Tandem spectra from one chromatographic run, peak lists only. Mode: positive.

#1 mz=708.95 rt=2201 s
343.09 [14]
374.99 [4]
382.01 [4]
383.18 [18]
383.88 [6]
394.91 [4]
403.38 [4]
426.78 [100]
434.16 [2]
435.26 [8]
436.43 [2]
448.11 [3]
465.45 [2]
466.96 [48]
479.96 [2]
510.02 [3]
541.75 [7]
581.91 [3]

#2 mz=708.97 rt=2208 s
325.05 [2]
342.96 [12]
374.95 [5]
381.49 [2]
382.75 [11]
383.56 [18]
394.90 [4]
415.36 [3]
426.81 [100]
435.43 [6]
466.06 [16]
467.04 [45]
480.07 [4]
509.95 [9]
541.86 [10]

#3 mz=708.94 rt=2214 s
343.01 [20]
374.98 [5]
382.87 [15]
383.60 [13]
394.94 [5]
415.19 [3]
426.80 [100]
435.03 [8]
435.81 [3]
447.99 [4]
465.39 [3]
466.43 [15]
467.17 [32]
480.14 [2]
510.06 [7]
541.83 [13]

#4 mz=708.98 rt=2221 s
325.07 [2]
337.45 [4]
342.99 [14]
374.98 [3]
383.38 [20]
394.97 [4]
415.16 [3]
426.81 [100]
435.18 [11]
448.06 [3]
464.48 [3]
465.58 [2]
466.49 [8]
467.13 [28]
480.13 [3]
509.91 [9]
541.78 [9]
582.26 [3]

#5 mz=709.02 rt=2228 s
324.96 [2]
337.56 [2]
343.04 [20]
375.02 [2]
381.95 [4]
383.32 [31]
394.86 [4]
415.36 [3]
426.80 [100]
435.37 [10]
465.49 [3]
466.45 [8]
467.10 [37]
480.00 [4]
509.95 [8]
541.80 [8]
582.02 [3]

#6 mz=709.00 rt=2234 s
324.97 [3]
343.02 [24]
375.20 [6]
382.31 [4]
383.39 [32]
394.95 [4]
403.28 [3]
426.81 [100]
435.21 [8]
448.04 [2]
464.97 [2]
465.73 [2]
466.47 [14]
467.14 [41]
480.08 [4]
509.97 [7]
541.82 [14]
581.71 [3]

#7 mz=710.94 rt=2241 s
343.04 [9]
344.09 [5]
345.05 [10]
383.40 [20]
384.55 [13]
385.46 [16]
426.86 [19]
427.82 [31]
428.81 [100]
436.52 [5]
437.31 [4]
466.70 [8]
467.39 [18]
468.37 [20]
469.16 [33]
512.02 [4]
542.87 [8]
543.92 [7]

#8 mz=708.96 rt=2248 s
301.48 [3]
343.03 [14]
374.94 [6]
382.60 [3]
383.48 [28]
394.84 [4]
403.51 [3]
415.38 [3]
426.80 [100]
435.20 [15]
466.05 [7]
467.07 [36]
479.78 [2]
510.02 [7]
541.85 [13]
581.34 [2]
582.04 [3]

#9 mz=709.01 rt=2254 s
324.93 [2]
343.07 [15]
375.07 [5]
381.56 [2]
382.50 [5]
383.49 [23]
394.89 [5]
415.42 [5]
426.81 [100]
434.61 [3]
435.31 [11]
448.15 [3]
465.30 [3]
466.44 [24]
467.20 [25]
509.98 [8]
541.89 [13]
582.19 [3]

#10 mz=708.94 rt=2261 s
324.94 [2]
343.04 [19]
374.97 [4]
382.70 [7]
383.46 [29]
394.82 [3]
403.53 [3]
415.13 [5]
426.81 [100]
435.23 [11]
448.11 [2]
465.48 [2]
466.56 [30]
467.25 [19]
480.05 [4]
510.00 [7]
541.82 [12]
582.04 [3]

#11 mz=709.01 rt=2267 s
337.53 [2]
343.04 [17]
375.04 [7]
381.91 [3]
382.51 [3]
383.38 [23]
394.72 [3]
403.55 [3]
415.47 [5]
426.77 [100]
435.11 [11]
447.96 [3]
466.42 [15]
467.17 [31]
479.97 [3]
509.94 [9]
541.83 [12]
581.97 [4]

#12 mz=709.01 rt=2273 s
301.44 [3]
343.12 [18]
365.32 [2]
375.05 [5]
382.78 [9]
383.49 [27]
394.90 [4]
415.61 [3]
426.80 [100]
435.22 [9]
448.19 [3]
465.52 [7]
466.58 [22]
467.25 [24]
510.13 [8]
541.89 [13]
582.10 [4]

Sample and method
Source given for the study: six distinct collections of cyanobacteria
MS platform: LCQ Classic
Preparation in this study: Cyanobacterial extracts fractionated into nine fractions by polarity; LC-MS/MS on an LCQ Classic.
This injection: fraction: D
Title: Molecular networking as a dereplication strategy-Figure 3
Repository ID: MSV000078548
